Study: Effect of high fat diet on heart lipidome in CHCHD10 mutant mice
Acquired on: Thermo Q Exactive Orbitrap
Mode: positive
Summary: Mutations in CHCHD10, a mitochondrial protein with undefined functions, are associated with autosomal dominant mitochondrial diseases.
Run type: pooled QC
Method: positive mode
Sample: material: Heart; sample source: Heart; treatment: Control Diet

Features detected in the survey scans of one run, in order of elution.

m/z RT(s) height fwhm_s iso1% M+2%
867.6538 1175 1.8e6 6 - -
910.6332 1175 1.8e6 7 - -
849.2711 1175 1.4e6 5 - -
706.5362 1175 1.0e6 5 - -
874.6163 1175 9.9e5 5 - -
717.5988 1175 5.9e5 7 - -
531.4067 1176 2.2e6 8 - -
742.6100 1176 1.4e6 5 - -
474.4017 1176 1.4e6 12 - -
617.5119 1177 6.9e6 7 50 -
960.7675 1177 5.5e6 10 42 -
736.5430 1177 4.1e6 6 - -
1190.7574 1177 2.3e6 9 - -
759.5742 1178 7.9e6 11 - -
1169.7351 1178 7.9e6 8 72 30
490.4246 1178 4.4e6 10 33 -
723.5092 1178 3.7e6 7 - -
809.5845 1178 3.0e6 10 - -
918.6825 1180 5.2e6 12 73 -
473.3978 1180 4.6e6 12 - -
724.5221 1180 2.6e6 7 - -
705.5495 1180 1.9e6 5 - -
734.6001 1180 1.1e6 5 - -
774.5425 1181 4.6e6 8 62 -
612.5402 1181 8.4e5 5 - -
502.2911 1181 8.0e5 5 - -
730.5629 1182 3.2e6 6 - -
826.5706 1189 3.9e6 11 63 -
782.6225 1189 2.7e6 9 - -
844.6043 1191 4.6e6 11 - -
781.6206 1191 2.9e6 14 - -
823.6370 1192 3.7e6 19 - -
755.5772 1194 8.6e6 11 31 -
747.6073 1194 2.3e6 15 - -
845.6072 1194 2.0e6 11 - -
515.4119 1196 8.2e6 10 29 -
766.5729 1196 4.3e6 12 60 -
734.6032 1196 3.8e6 9 43 -
656.5678 1196 2.4e6 10 - -
629.5489 1196 2.3e6 8 - -
818.5918 1196 1.9e6 10 - -
625.5180 1196 1.6e6 11 - -
745.5901 1196 8.0e5 17 - -
532.4384 1197 6.4e6 10 42 -
660.5542 1197 5.6e6 11 57 -
790.5777 1197 3.9e6 5 59 -
917.7465 1197 2.5e6 10 - -
534.5237 1197 2.2e6 11 - -
641.5126 1197 1.8e6 5 - -
807.6334 1198 5.9e6 13 47 18
734.5672 1198 3.6e6 26 - -
818.5617 1198 3.2e6 10 - -
552.5342 1198 2.2e6 8 - -
833.6494 1198 2.0e6 16 74 -
851.6709 1198 1.1e6 7 - -
822.6340 1199 6.2e6 20 - -
610.6235 1199 4.2e6 10 43 -
815.5690 1199 1.8e6 11 - -
663.4948 1199 1.2e6 6 - -
313.2728 1199 1.2e6 9 - -
1074.0609 1201 6.2e6 7 99 -
750.5386 1201 2.8e6 7 44 -
1096.0429 1201 2.4e6 6 81 -
582.5929 1201 1.9e6 7 - -
282.2782 1201 1.8e6 11 - -
596.6079 1201 1.6e6 6 - -
721.5913 1201 1.5e6 10 - -
610.1825 1201 1.1e6 16 - -
559.5161 1202 4.9e6 9 32 -
852.5853 1202 3.3e6 9 42 -
876.6420 1202 2.0e6 9 75 -
575.4897 1202 1.5e6 10 - -
581.5719 1202 1.5e6 9 - -
774.5409 1202 1.3e6 9 - -
667.5288 1202 1.1e6 6 - -
595.5871 1202 1.1e6 7 - -
847.6383 1202 1.0e6 10 - -
473.3976 1202 9.7e5 10 - -
844.6424 1203 5.6e6 11 70 -
868.6032 1203 1.5e6 11 33 -
622.5394 1203 1.4e6 9 - -
771.6346 1203 1.4e6 16 - -
724.5621 1203 1.2e6 9 - -
757.6217 1203 1.0e6 9 - -
870.6156 1203 9.6e5 13 - -
603.5334 1203 8.2e5 6 - -
767.5399 1203 6.5e5 15 - -
775.6034 1204 1.9e6 19 - -
689.5093 1204 1.1e6 5 - -
764.5720 1206 3.7e6 53 - -
819.6421 1206 1.5e6 12 - -
797.6204 1206 1.3e6 11 - -
830.5643 1206 1.3e6 5 - -
1177.7773 1206 1.2e6 6 - -
665.4597 1206 1.1e6 15 - -
490.4249 1206 8.0e5 6 - -
800.5547 1207 5.7e6 8 46 -
1155.7992 1207 4.9e6 10 96 41
874.6660 1207 4.3e6 10 71 -
560.5393 1207 2.1e6 8 44 -
742.5353 1207 1.7e6 9 43 -
704.5929 1207 1.6e6 10 67 -
768.5851 1207 1.3e6 25 38 29
730.6082 1207 8.8e5 16 - -
751.5608 1207 7.5e5 5 - -
731.5760 1208 4.4e6 10 24 -
578.5497 1208 2.7e6 9 50 -
608.5236 1208 9.5e5 14 - -
837.6822 1208 7.7e5 7 - -
784.5823 1209 6.2e6 20 - -
890.6608 1209 4.0e6 11 77 -
793.6139 1209 1.7e6 12 - -
540.5330 1209 1.5e6 9 23 -
731.6067 1209 1.0e6 25 - -
579.5324 1209 9.4e5 12 - -
710.5685 1211 1.5e6 14 69 -
794.6079 1211 1.5e6 12 - -
735.5711 1211 8.4e5 16 - -
337.2727 1212 3.1e6 12 28 -
835.6014 1212 2.0e6 39 - -
1163.7478 1212 1.8e6 11 53 -
1180.7741 1212 1.6e6 23 78 -
933.6509 1212 1.1e6 6 - -
798.5910 1213 7.0e6 12 - -
823.6017 1213 3.3e6 18 - -
599.5022 1213 3.0e6 18 49 -
784.5247 1213 2.5e6 10 46 -
1134.7869 1213 1.2e6 6 87 -
806.5661 1213 1.2e6 30 59 -
655.5645 1213 1.2e6 6 - -
670.5596 1213 1.2e6 10 - -
631.5649 1213 9.1e5 8 - -
665.4594 1213 9.0e5 27 - -
848.6501 1214 8.3e6 10 61 -
766.5733 1214 3.9e6 12 65 -
847.6878 1214 3.1e6 9 50 -
932.7008 1214 1.2e6 10 71 -
764.6618 1214 8.6e5 8 - -
878.6598 1215 1.8e6 17 53 -
818.5625 1215 1.2e6 11 68 -
792.5873 1215 1.1e6 19 - -
846.6668 1215 6.4e5 27 - -
716.5566 1217 2.2e6 8 43 -
788.6907 1217 1.8e6 15 - -
892.6759 1217 1.6e6 8 - -
790.5326 1217 1.0e6 8 - -
551.5501 1217 7.7e5 8 - -
872.7151 1218 2.7e6 11 45 -
700.5628 1218 1.2e6 11 - -
1108.7691 1218 1.1e6 9 - -
783.6336 1218 6.1e5 8 - -
848.6138 1218 5.7e5 17 - -
523.4709 1219 1.9e6 10 47 -
860.6845 1219 5.0e5 6 - -
805.6767 1220 7.1e6 12 61 15
824.6107 1220 6.1e6 12 50 -
778.6173 1220 4.6e6 12 43 -
639.4940 1220 4.4e6 7 41 -
617.5128 1220 3.9e6 8 41 -
822.6358 1220 3.4e6 9 - -
558.5081 1220 3.3e6 10 48 -
285.2414 1220 2.3e6 9 32 13
655.4685 1220 1.8e6 7 - -
361.2728 1220 8.5e5 9 - -
532.4102 1220 7.9e5 7 - -
576.5696 1220 6.4e5 8 - -
958.7159 1220 6.1e5 8 - -
589.4790 1221 6.5e6 11 36 -
665.5100 1221 5.9e6 9 59 12
643.5278 1221 4.5e6 9 44 11
794.6402 1221 4.1e6 13 - -
681.4834 1221 3.1e6 12 65 -
1171.7519 1221 3.1e6 12 68 36
738.6216 1221 3.0e6 8 57 -
605.4528 1221 2.4e6 11 38 -
567.4967 1221 1.8e6 8 - -
314.2762 1221 1.2e6 8 - -
563.4634 1221 1.2e6 9 20 -
1109.7713 1221 7.7e5 7 - -
825.6841 1223 5.8e6 11 65 19
751.5590 1223 6.9e5 12 - -
691.5250 1224 1.8e6 15 49 -
808.6638 1224 1.5e6 14 49 -
669.5429 1224 1.3e6 9 - -
625.5180 1224 1.2e6 11 - -
737.5886 1224 6.9e5 6 - -
387.2881 1224 5.5e5 5 - -
870.6183 1224 5.1e5 9 - -
830.6037 1225 6.0e6 8 51 21
311.2572 1225 5.3e6 12 22 -
697.3637 1225 2.7e6 11 37 -
531.4066 1225 2.3e6 48 - -
631.5646 1225 1.3e6 8 21 -
922.2870 1225 1.2e6 7 81 71
563.5500 1225 7.8e5 15 - -
736.5847 1225 7.7e5 6 - -
852.5855 1225 6.3e5 9 - -
625.6419 1225 4.9e5 13 - -
756.5881 1226 6.2e6 9 54 13
782.6462 1226 1.8e6 11 63 -
